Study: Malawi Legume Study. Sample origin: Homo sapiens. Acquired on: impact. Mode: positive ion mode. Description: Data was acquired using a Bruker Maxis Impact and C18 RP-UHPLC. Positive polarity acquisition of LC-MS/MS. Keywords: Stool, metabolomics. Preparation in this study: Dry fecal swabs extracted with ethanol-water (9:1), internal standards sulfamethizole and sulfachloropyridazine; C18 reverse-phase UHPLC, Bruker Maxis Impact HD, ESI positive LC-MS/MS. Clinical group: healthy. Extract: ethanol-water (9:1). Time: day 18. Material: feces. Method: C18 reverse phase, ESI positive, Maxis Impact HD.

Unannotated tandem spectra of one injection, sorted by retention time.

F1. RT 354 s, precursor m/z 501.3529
strong (>30%): 498.2594 501.3564
medium (5-30%): 116.0706 129.1072 163.0803 199.0730 200.9848 274.3341 314.2368 314.2867 376.2500 412.9889 436.3040 437.1658 437.1972 438.2073 463.2400 465.2315 468.5349 482.0432 499.2489 499.4299

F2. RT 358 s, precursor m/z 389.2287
strong (>30%): 389.2262
medium (5-30%): 163.0451 166.0853 310.2224 380.2707
weak (<5%): 79.0553 126.0110 151.1087 155.0033 173.1195 180.9617 190.9618 231.0527 253.7969 313.2703 330.2010 330.2217 333.1625 345.0106 351.3215 366.0598 380.7752

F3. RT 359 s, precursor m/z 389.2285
strong (>30%): 389.2262
medium (5-30%): 358.0123 380.7699
weak (<5%): 114.1115 131.0841 198.9658 216.1751 228.9789 248.1216 279.9859 294.1410 308.1696 308.6704 325.2027 325.7606 329.2151 333.7555 343.1576 360.0230 371.2695 378.1836 378.2676

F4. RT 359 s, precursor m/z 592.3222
strong (>30%): 301.1537 303.1688
medium (5-30%): 180.1012 181.1024 273.1603 299.1347 300.1350 302.1559 304.1737 343.1540 466.2324 467.2337 589.3212
weak (<5%): 199.1228 216.1525 227.1176 271.1097 302.0623 464.2164 558.5187

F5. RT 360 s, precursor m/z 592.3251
strong (>30%): 301.1531 303.1669
medium (5-30%): 180.1024 299.1364 302.1567 466.2291
weak (<5%): 124.0749 181.1047 273.1628 300.1365 301.1155 304.1763 590.3290

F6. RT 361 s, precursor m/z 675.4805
strong (>30%): 349.2340
medium (5-30%): 184.0729 349.1958 350.2370
weak (<5%): 375.0556 537.4888 654.3774

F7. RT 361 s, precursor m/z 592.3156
strong (>30%): 180.1005 301.1516 303.1701
medium (5-30%): 181.1051 213.1031 273.1577 299.1370 302.1564 343.1630 466.2333 592.3223
weak (<5%): 213.1371 259.1410 272.1188 300.1439 304.1711 464.2272 589.2916

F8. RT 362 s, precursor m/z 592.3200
strong (>30%): 301.1531 303.1661
medium (5-30%): 180.1001 299.1394 300.1413 302.1556 466.2329 467.2252 592.3187
weak (<5%): 227.1220 273.1525 304.1711 334.1852 343.1637 464.2190 589.2946

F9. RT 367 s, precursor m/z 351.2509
strong (>30%): 351.2472
medium (5-30%): 349.2331
weak (<5%): 84.0911 107.0878 109.0980 141.1008 184.0714 185.0812 190.9646 224.1728 230.9901 245.2255 257.1178 264.2654 265.2762 279.2540 309.1523 309.2097 311.2527 319.2372 327.9583 343.2908

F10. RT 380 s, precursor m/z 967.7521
strong (>30%): 339.2204 357.2307 639.4863 667.4835 668.4865
medium (5-30%): 321.2072 340.2209 345.2371 358.2337 375.2398 376.2424 640.4957 669.4857
weak (<5%): 641.4977

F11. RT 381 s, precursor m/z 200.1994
strong (>30%): 200.1989
medium (5-30%): 83.0876 163.1448
weak (<5%): 84.0848 85.1029 97.0918 98.0667 153.9762 158.9597 181.1523 182.1586 182.1951 189.0976 197.0132

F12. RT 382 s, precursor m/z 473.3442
strong (>30%): 473.3435
medium (5-30%): 120.9645 153.0251 165.0904 176.0305 299.2539 318.7033 326.1458 349.1794 413.2111 426.9726 438.7007 467.2201 471.3868
weak (<5%): 117.1429 187.0480 233.1682 279.0113 301.2619 305.1560 409.0020 437.1875

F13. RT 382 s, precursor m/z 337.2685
strong (>30%): 337.2702
medium (5-30%): 151.0946 251.1189 335.1768 335.2854
weak (<5%): 98.9647 107.0885 184.0763 197.0135 210.0228 216.1217 241.0788 242.9190 260.2056 267.1676 296.9089 319.3021 324.0665 334.3208

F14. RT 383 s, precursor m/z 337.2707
strong (>30%): 337.2724
medium (5-30%): 113.0596 123.0407 124.0164 125.0832 134.0701 141.9647 151.0980 184.0732 196.0119 222.7451 240.1304 269.9729 277.1967 286.0815 289.0866 299.2805 318.6805 319.3022 321.2428 333.1488 335.2613

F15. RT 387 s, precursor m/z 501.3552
strong (>30%): 501.3598
medium (5-30%): 136.9209 137.0473 147.0515 163.0521 168.9526 198.9394 225.9895 226.9536 251.0854 292.0056 314.2711 346.2047 357.2357 371.2633 373.2472 374.9511 393.1754 441.3825 450.9650 476.3147 481.4149

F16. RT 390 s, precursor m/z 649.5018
strong (>30%): 321.2372 351.2502
medium (5-30%): 321.1429 322.2052 322.2441 371.2004 508.5040 509.5049
weak (<5%): 118.0857 137.1349 317.0652 321.1714 351.1725 352.2563 355.2114 509.5840 542.7356 560.8716 597.8389 600.9947 646.4245 647.4645

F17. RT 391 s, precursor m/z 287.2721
strong (>30%): 287.2683
medium (5-30%): 81.0737 91.0555 93.0681 95.0858 97.1016 98.0688 109.1001 119.0854 133.1006 135.1240 137.1307 147.1190 163.1476 172.9588 176.9601 177.1636 219.2169 241.0907 253.0820 260.2400 277.1762

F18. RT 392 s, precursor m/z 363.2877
strong (>30%): 363.2830
medium (5-30%): 81.0654 85.0900 163.1352 195.0133 196.1013 215.9955 269.1873 282.7050 307.1448 321.1757 333.6870 337.2026 339.2158 343.7862 345.2890 361.0952 361.2771
weak (<5%): 174.1237 346.1917

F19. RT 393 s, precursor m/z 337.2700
strong (>30%): 337.2708
weak (<5%): 80.9289 184.0658 186.0113 197.9853 200.0240 201.0061 205.1460 214.1038 231.0868 240.0582 243.0338 250.2490 275.2019 281.9379 291.1599 293.2093 309.1717 313.2077 319.3109 325.2135 326.3624

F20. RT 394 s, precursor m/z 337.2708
strong (>30%): 337.2707
weak (<5%): 83.0540 109.0999 124.1181 127.8727 134.9964 137.0691 144.9249 149.1270 153.0316 180.9814 196.0655 220.1364 223.1400 236.1004 260.2409 296.2034 313.1864 316.6682 334.2711 335.2499 335.7481

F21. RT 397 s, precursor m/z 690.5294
strong (>30%): 391.2445 392.2418 552.5308 553.5392
medium (5-30%): 184.0731 253.2697 254.1429 288.8604 312.2400 322.2716 323.2702 337.2699 339.2097 377.1820 377.2673 380.0745 391.2036 444.7194 534.5219 550.5173 605.3286 622.8775

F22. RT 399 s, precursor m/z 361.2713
strong (>30%): 361.2720
medium (5-30%): 106.0502 296.2057 331.7360 337.2435 345.7254
weak (<5%): 123.1217 149.0132 153.1276 167.9356 176.0507 206.1235 221.1318 231.0584 238.1023 240.0242 273.1641 337.2092 340.3563 359.3708

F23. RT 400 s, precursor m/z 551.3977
strong (>30%): 374.2587
medium (5-30%): 89.0615 104.1096 112.0255 133.0874 177.1123 197.1171 243.1317 337.2042 362.2525 362.7708 371.2713 374.2078 374.7551 375.2622 375.7704 380.2670 383.7545 409.0310 548.3951 548.9072 549.7090

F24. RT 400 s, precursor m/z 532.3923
strong (>30%): 532.3917
medium (5-30%): 137.1282 164.0096 176.0283 176.9980 180.9495 198.9676 227.1871 315.8996 329.1667 331.2107 337.3886 349.1798 354.2126 357.1606 377.2708 423.1717 467.0815 488.9926 490.2288 511.2918 529.3503

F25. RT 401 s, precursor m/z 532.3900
strong (>30%): 532.3910
medium (5-30%): 120.9716 202.9483 337.2061 363.2424 530.3987
weak (<5%): 159.1169 163.1550 170.9007 174.0252 177.0541 195.0030 247.1069 274.0199 331.2131 336.0941 373.6543 381.2727 431.4922 433.0982 440.2404 520.5102

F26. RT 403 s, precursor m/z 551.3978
strong (>30%): 374.2575 374.7588
medium (5-30%): 131.0018 197.1181 206.1237 243.1420 337.2022 338.2082 375.2604
weak (<5%): 149.0100 167.0219 319.1938 394.7711 395.2692 551.3959

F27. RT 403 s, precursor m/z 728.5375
strong (>30%): 374.2581 377.2655
medium (5-30%): 337.2042 374.7601 375.2601 378.2686 551.3989 551.9000
weak (<5%): 552.4014

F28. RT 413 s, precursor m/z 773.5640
strong (>30%): 184.0731 393.2594 394.2702 403.2823 404.2846
medium (5-30%): 165.1568 167.0693 186.0732 290.9146 348.0903 391.2880 403.0224 405.1997 451.1656 464.1022 484.2587 511.4897 575.8040 587.0934 728.5591 731.0699 770.5924

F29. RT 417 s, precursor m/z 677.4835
strong (>30%): 538.5155 677.4880
medium (5-30%): 95.0892 184.0706 284.2973 325.1529 365.3057 536.5372 537.4429 537.4943 539.5277 540.5261
weak (<5%): 127.0396 284.1727 359.2477 381.9309 396.8821 520.5231 538.4198 584.1456 674.5330 675.5529

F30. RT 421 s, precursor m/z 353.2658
strong (>30%): 353.2655
medium (5-30%): 184.0728 264.2671
weak (<5%): 85.1021 109.1027 185.0728 221.2292 234.1915 239.2368 265.2690 309.2418 310.3121 313.2897 331.2995 332.3055 338.3416 343.2887 351.2337 351.2750 351.7585

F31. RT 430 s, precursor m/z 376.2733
strong (>30%): 376.2763
medium (5-30%): 131.0041 149.0159 265.2475 283.2777 339.2200 339.2901 340.2271 340.2606 357.2263
weak (<5%): 121.1045 132.0526 150.1341 223.0445 240.1029 253.1522 259.1214 284.2625 321.2010 335.1590 350.2091 358.2913

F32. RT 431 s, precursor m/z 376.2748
strong (>30%): 376.2767
medium (5-30%): 83.0864 133.0845 135.1144 149.0118 152.9814 167.0165 175.0184 247.2374 265.2473 287.1248 337.2091 339.2240 339.2855
weak (<5%): 121.0346 157.0298 201.0956 242.1988 277.2115 283.2711 329.9976 339.1806

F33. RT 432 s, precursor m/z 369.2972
strong (>30%): 369.2946
medium (5-30%): 146.0713 279.2090 306.0703 310.2722 348.7098 366.7307
weak (<5%): 189.1573 217.1903 309.2592 324.3338 357.2344 367.2048 367.3730

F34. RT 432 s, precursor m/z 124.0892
strong (>30%): 124.0885
medium (5-30%): 83.0607 107.0608

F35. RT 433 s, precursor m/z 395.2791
strong (>30%): 395.2754
medium (5-30%): 81.0707 86.0951 109.1059 118.9991 137.1304 156.0151 173.1367 184.0688 196.1265 203.0449 331.2704 337.1989 376.3315 378.3034 379.3231 392.2082 393.0286 393.2069 393.2400 393.3824
weak (<5%): 264.2648

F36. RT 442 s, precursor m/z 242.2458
strong (>30%): 242.2481
medium (5-30%): 95.0865 110.1062 114.0333 131.0402 135.9950 168.9798 220.9036

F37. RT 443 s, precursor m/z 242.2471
strong (>30%): 242.2466
medium (5-30%): 111.1158

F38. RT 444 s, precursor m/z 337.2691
strong (>30%): 335.2206 337.2695
medium (5-30%): 93.0521 122.0624 124.0512 127.1521 140.9812 151.1498 181.0586 181.1624 205.1948 237.1187 269.1585 291.0426 321.3073

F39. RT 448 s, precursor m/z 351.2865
strong (>30%): 351.2861
medium (5-30%): 184.0720 264.2658 265.2719
weak (<5%): 101.0608 125.0006 174.9928 185.0789 186.0756 188.9949 197.0803 205.1597 214.1185 220.1163 242.8493 304.8135 306.8664 318.2324 332.2244 334.1170 344.8002 349.3273

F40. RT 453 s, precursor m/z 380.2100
strong (>30%): 185.0090 189.0058 357.1861
medium (5-30%): 131.0014 140.9811 157.0068 160.9906 165.1728 167.0340 168.0031 187.0083 188.0027 203.0744 209.0788 217.0323 227.0339 291.1762 339.1688 355.1909 362.3206 378.2627 378.2873

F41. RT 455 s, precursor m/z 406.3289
strong (>30%): 406.3294
medium (5-30%): 360.3215 361.2027
weak (<5%): 154.9976 184.0755 189.0571 264.0822 264.2707 275.2003 322.2136 331.2193 339.2216 363.2472 367.1946 403.4786

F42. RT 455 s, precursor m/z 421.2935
strong (>30%): 421.2931
medium (5-30%): 411.2639 419.3306
weak (<5%): 79.0534 81.0691 95.0875 190.9957 226.9445 239.1516 286.1407 300.7613 322.1457 343.1584 361.2163 361.2941 392.2383 392.8128 419.0936 419.2812

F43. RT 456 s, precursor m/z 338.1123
strong (>30%): 88.0478 107.0845 121.1015 139.0779 151.1457 174.9922 178.1644 187.1502 189.0130 198.0811 199.0262 211.1391 235.0963 235.2362 253.1880 272.9824 281.1015 282.2701 310.3110 320.2595 320.9247 335.0448

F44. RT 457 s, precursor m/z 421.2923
strong (>30%): 421.2932
medium (5-30%): 136.9312 140.0662 216.9232 221.1445 289.1314 321.1361 361.2814 374.2342 401.3268
weak (<5%): 181.0484 190.0970 213.1453 218.9190 240.9595 261.1294 267.1247 271.0916 363.2038 372.9743 383.1154 419.3131

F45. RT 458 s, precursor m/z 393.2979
strong (>30%): 393.2948
medium (5-30%): 109.1031 141.0666 184.0744 223.0345 282.1845 303.9037 337.1508 344.0761 349.3005 386.8596 391.2488 391.3106 391.3643
weak (<5%): 253.0326 390.8937

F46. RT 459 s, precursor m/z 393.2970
strong (>30%): 393.2943
medium (5-30%): 391.2428
weak (<5%): 95.0915 111.0380 117.9966 143.9060 159.1110 184.0786 185.9445 205.1872 209.0087 230.0343 266.2470 345.2143 350.1846 353.2379 359.1333 367.1949 377.3014 378.3840 391.1937 391.3236

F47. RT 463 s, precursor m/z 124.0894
strong (>30%): 124.0862
weak (<5%): 115.9611

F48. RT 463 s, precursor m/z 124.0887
strong (>30%): 124.0884
medium (5-30%): 83.0653 84.0602

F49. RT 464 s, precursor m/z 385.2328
strong (>30%): 385.2333
medium (5-30%): 135.1162 136.9572 147.1124 155.0684 161.1325 184.8880 252.8691 259.2309 283.0888 283.2440 338.3426 345.2202 367.3237 383.1259
weak (<5%): 184.0745 243.9182 293.2838 368.3229 383.0017 383.3548

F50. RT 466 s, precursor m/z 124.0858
strong (>30%): 124.0871
medium (5-30%): 84.0466
weak (<5%): 116.9714

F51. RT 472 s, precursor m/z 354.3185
strong (>30%): 184.0716 264.2649 331.2997 354.3235
medium (5-30%): 85.1037 107.0570 121.0996 156.0873 165.0076 169.1212 184.0369 186.0607 216.9230 225.1788 251.2562 256.2612 265.2759 266.2746 295.2740 313.2903 316.1990 332.3038

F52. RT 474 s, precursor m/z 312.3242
strong (>30%): 312.3231
medium (5-30%): 88.0790 95.0869 167.1197 174.1260 184.8838 218.9231 270.2299 270.2824 292.8927 308.9012 310.3094
weak (<5%): 212.0907 251.1743 251.2729 273.8854 309.1256

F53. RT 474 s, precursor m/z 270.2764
strong (>30%): 270.2769
medium (5-30%): 97.1030 109.0990 125.0976 127.9698 159.1068 231.1378 253.1479

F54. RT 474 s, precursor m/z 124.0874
strong (>30%): 124.0871
weak (<5%): 116.9704

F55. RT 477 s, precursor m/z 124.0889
strong (>30%): 124.0873
weak (<5%): 82.0669 116.9690

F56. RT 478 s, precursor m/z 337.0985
strong (>30%): 337.1027
medium (5-30%): 270.8553
weak (<5%): 149.0573 164.1520 184.8875 221.1160 226.9443 277.2164 335.2079

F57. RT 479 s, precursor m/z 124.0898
strong (>30%): 124.0871
weak (<5%): 98.0603 107.0641

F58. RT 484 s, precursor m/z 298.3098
strong (>30%): 298.3058
medium (5-30%): 80.9441 139.1282 160.9124 162.9026 185.0767 185.8873 196.0675 254.2868 293.8970
weak (<5%): 89.0568

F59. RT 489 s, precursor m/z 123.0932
strong (>30%): 83.0600 123.0933
medium (5-30%): 107.0479 120.9732

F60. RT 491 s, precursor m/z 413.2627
strong (>30%): 413.2604
medium (5-30%): 83.0881 155.0069 231.9449 301.1359 302.1443 316.1605 319.1407 340.8522 370.0080 371.1539 371.2700 393.2329 411.3409

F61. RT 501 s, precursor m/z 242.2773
strong (>30%): 77.0105 118.0498 144.0500 184.8919 226.1528

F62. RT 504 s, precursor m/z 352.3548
strong (>30%): 184.0732 352.3549
medium (5-30%): 83.0685 155.1214 183.0753 216.9207 218.0851 226.9498 264.2669 265.2719 310.3453 320.3294 334.0323
weak (<5%): 203.1718 270.7403

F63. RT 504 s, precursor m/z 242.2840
strong (>30%): 242.2834
weak (<5%): 186.1009
